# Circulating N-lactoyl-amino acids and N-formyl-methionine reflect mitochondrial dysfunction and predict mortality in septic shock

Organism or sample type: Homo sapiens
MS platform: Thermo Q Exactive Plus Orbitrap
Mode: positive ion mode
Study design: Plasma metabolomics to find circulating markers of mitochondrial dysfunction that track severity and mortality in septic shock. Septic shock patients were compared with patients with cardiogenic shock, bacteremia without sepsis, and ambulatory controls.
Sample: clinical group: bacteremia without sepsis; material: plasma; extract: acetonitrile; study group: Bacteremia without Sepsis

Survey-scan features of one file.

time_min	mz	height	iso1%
5.77	309.977	1.3e6	-
5.77	530.018	1.2e6	-
5.77	696.030	1.1e6	-
5.77	75.444	9.5e5	-
5.77	366.012	9.4e5	-
5.79	268.998	4.4e8	7
5.79	104.992	3.5e8	-
5.79	186.995	2.3e8	4
5.79	351.001	1.2e8	10
5.79	433.004	1.0e8	11
5.79	515.007	6.2e7	13
5.79	597.010	3.4e7	16
5.79	679.013	2.2e7	17
5.79	146.019	1.4e7	5
5.79	761.016	1.3e7	-
5.79	843.019	8.0e6	24
5.79	254.982	5.0e6	-
5.79	568.491	2.2e6	-
5.79	485.986	1.5e6	-
5.79	650.494	1.5e6	-
5.79	418.988	1.4e6	-
5.79	336.985	1.3e6	-
5.81	690.994	3.0e6	46
5.81	106.996	1.9e6	-
5.81	172.980	1.1e6	-
5.83	896.002	1.0e6	-
5.83	732.497	9.0e5	-
5.85	608.991	4.5e6	-
5.85	268.987	4.1e6	-
5.85	925.022	4.0e6	27
5.85	762.020	2.6e6	28
5.85	731.995	2.1e6	-
5.85	186.987	2.0e6	-
5.85	772.997	1.9e6	29
5.85	527.489	1.9e6	41
5.85	609.493	1.4e6	-
5.85	825.979	1.3e6	-
5.85	813.998	1.2e6	52
5.85	855.000	1.2e6	63
5.85	104.987	1.2e6	-
5.85	350.983	1.0e6	-
5.86	104.989	2.4e6	-
5.86	186.987	1.7e6	-
5.86	268.979	1.3e6	-
5.86	662.474	1.1e6	-
5.86	229.155	9.2e5	-
5.86	720.016	9.1e5	-
5.90	191.040	2.9e7	6
5.90	169.058	1.5e7	6
5.90	147.076	9.2e6	6
5.90	355.046	8.5e6	12
5.90	273.043	7.2e6	8
5.90	130.050	7.1e6	5
5.90	519.052	4.4e6	13
5.90	437.049	4.2e6	15
5.90	601.055	3.8e6	17
5.90	104.997	2.5e6	-
5.90	295.025	2.0e6	-
5.90	683.058	1.9e6	18
5.90	213.022	1.8e6	-
5.90	151.048	1.8e6	-
5.90	379.007	1.4e6	-
5.90	152.032	1.3e6	-
5.90	625.017	1.2e6	-
5.90	570.012	1.2e6	-
5.90	187.002	1.1e6	-
5.90	90.977	1.1e6	-
5.90	461.010	1.0e6	-
5.90	765.062	1.0e6	-
5.90	543.014	9.2e5	-
5.90	707.019	9.0e5	-
5.90	529.010	9.0e5	-
5.92	105.996	8.4e6	-
5.92	84.044	1.4e6	-
5.96	200.040	2.0e6	-
5.96	178.058	1.9e6	-
5.98	153.024	7.1e6	-
5.98	150.014	3.5e6	-
5.98	317.030	2.7e6	-
5.98	156.077	1.9e6	-
5.98	104.107	1.7e6	-
6.00	280.091	1.4e6	-
6.00	235.027	1.2e6	-
6.00	314.020	1.2e6	-
6.00	109.060	1.0e6	-
6.00	399.032	9.6e5	-
6.02	146.117	2.7e6	-
6.02	177.024	2.6e6	-
6.02	168.099	1.1e6	-
6.02	90.977	1.0e6	-
6.06	261.046	1.1e6	-
6.09	214.006	9.3e5	-
6.11	521.928	1.5e6	-
6.11	264.118	1.0e6	-
6.11	220.067	9.0e5	-
6.13	250.949	1.0e7	-
6.13	160.133	4.3e6	9
6.13	832.899	9.4e5	23
6.17	144.985	4.9e6	-
6.17	316.920	3.4e6	6
6.17	458.944	1.8e6	-
6.19	332.952	5.5e6	-
6.19	398.923	3.5e6	8
6.19	731.994	2.2e6	20
6.19	376.941	1.6e6	-
6.19	685.933	1.6e6	15
6.19	603.930	1.4e6	-
6.19	744.476	9.5e5	45
6.21	292.959	5.7e7	6
6.21	226.988	5.5e7	4
6.21	374.962	2.9e7	8
6.21	509.947	3.5e6	9
6.21	591.950	2.6e6	-
6.21	104.989	2.4e6	-
6.21	714.955	2.3e6	12
6.21	540.947	1.6e6	-
6.21	269.018	1.1e6	-
6.21	660.963	9.3e5	-
6.23	567.989	8.2e6	9
6.23	579.969	4.9e6	9
6.23	925.021	3.4e6	26
6.23	690.993	3.0e6	-
6.23	353.005	2.3e6	-
6.23	472.997	2.0e6	-
6.23	755.956	1.9e6	25
6.23	825.978	1.8e6	-
6.23	609.492	1.5e6	39
6.23	580.471	1.4e6	-
6.23	907.981	1.1e6	18
6.23	919.962	9.6e5	22
6.25	538.968	2.6e7	12
6.25	456.965	2.4e7	9
6.25	620.971	2.0e7	15
6.25	702.974	1.5e7	16
6.25	784.977	1.1e7	18
6.25	105.996	7.5e6	-
6.25	526.987	6.8e6	33
6.25	866.980	5.7e6	23
6.25	271.002	5.5e6	8
6.25	608.990	5.1e6	11
6.25	144.985	4.8e6	-
6.25	644.932	4.7e6	15
6.25	562.929	4.6e6	13
6.25	497.967	4.6e6	-
6.25	649.992	4.2e6	13
6.25	726.935	4.1e6	18
6.25	808.938	3.7e6	18
6.25	496.957	3.7e6	-
6.25	550.949	3.5e6	-
6.25	948.983	3.3e6	22
6.25	661.972	3.2e6	-
6.25	632.951	3.1e6	9
6.25	743.975	3.0e6	14
6.25	269.014	2.8e6	-
6.25	414.955	2.8e6	9
6.25	104.996	2.8e6	-
6.25	516.986	2.7e6	14
6.25	673.953	2.6e6	12
6.25	762.019	2.4e6	26
6.25	890.941	2.3e6	21
6.25	578.961	2.0e6	-
6.25	390.993	1.9e6	15
6.25	772.996	1.9e6	14
6.25	796.957	1.8e6	19
6.25	539.470	1.7e6	-
6.25	186.988	1.7e6	-
6.25	468.946	1.7e6	-
6.25	485.986	1.6e6	-
6.25	622.950	1.6e6	16
6.25	703.475	1.6e6	-
6.25	187.004	1.5e6	-
6.25	813.998	1.5e6	-
6.25	650.493	1.4e6	-
6.25	104.989	1.4e6	-
6.25	837.959	1.4e6	-
6.25	878.960	1.4e6	17
6.25	621.472	1.3e6	-
6.25	767.937	1.2e6	-
6.25	498.468	1.2e6	-
6.25	854.999	1.1e6	-
6.25	681.018	1.1e6	-
6.25	849.939	1.1e6	-
6.25	510.449	1.0e6	-
6.25	691.495	1.0e6	-
6.25	972.944	1.0e6	-
6.25	704.952	9.7e5	21
6.25	732.497	9.6e5	45
6.27	128.953	1.2e8	1
6.27	480.926	4.5e6	-
6.27	210.956	2.6e6	-
6.31	234.918	2.5e6	-
6.31	463.015	2.3e6	22
6.31	168.946	2.0e6	-
6.31	545.018	1.1e6	35
6.32	359.031	1.9e7	20
6.32	381.013	8.4e6	20
6.32	421.005	2.3e6	22
6.32	203.052	2.2e6	-
6.32	464.995	1.0e6	-
6.32	443.013	9.0e5	25
